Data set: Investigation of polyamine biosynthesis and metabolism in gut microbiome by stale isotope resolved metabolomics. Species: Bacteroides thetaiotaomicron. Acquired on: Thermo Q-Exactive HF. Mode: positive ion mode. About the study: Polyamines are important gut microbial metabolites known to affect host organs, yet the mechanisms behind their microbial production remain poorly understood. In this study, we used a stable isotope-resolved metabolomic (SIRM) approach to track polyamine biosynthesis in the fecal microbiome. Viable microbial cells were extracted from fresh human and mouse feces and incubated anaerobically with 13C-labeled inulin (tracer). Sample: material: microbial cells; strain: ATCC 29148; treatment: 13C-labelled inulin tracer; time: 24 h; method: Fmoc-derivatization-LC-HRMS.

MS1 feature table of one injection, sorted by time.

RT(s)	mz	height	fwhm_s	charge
372	378.145	5.8e6	11	1
372	295.144	4.0e6	12	1
372	166.086	1.1e6	16	-
372	398.311	9.8e5	10	-
372	274.107	9.3e5	12	-
373	383.197	1.1e6	8	-
374	350.186	2.5e6	9	1
375	102.510	1.5e6	16	-
375	130.065	1.7e6	7	-
375	198.001	1.5e6	80	-
375	313.089	9.4e5	10	-
376	114.092	1.5e6	9	-
376	336.165	1.2e6	10	1
376	159.065	2.6e6	12	1
377	88.024	9.0e5	12	-
378	309.087	1.3e6	12	1
380	102.034	5.9e6	25	-
380	262.123	4.8e6	9	1
383	102.013	7.8e6	7	-
383	364.202	6.6e6	9	1
383	130.065	3.2e6	8	-
383	414.337	1.6e6	17	-
384	430.249	4.0e6	11	1
385	130.065	2.7e6	13	-
386	425.207	2.0e6	14	1
387	188.047	7.7e5	12	-
389	102.013	7.3e6	8	-
389	452.182	2.3e6	13	-
389	280.076	1.8e6	14	-
390	114.092	1.8e6	14	-
390	228.081	4.4e6	14	1
390	262.066	3.2e6	14	-
390	252.081	1.3e6	10	1
390	218.097	1.3e6	14	1
390	200.086	1.2e6	12	1
391	613.302	3.0e6	16	1
391	230.088	1.5e6	13	1
391	246.092	1.3e6	14	1
393	245.081	5.3e6	10	1
394	434.171	3.4e6	11	1
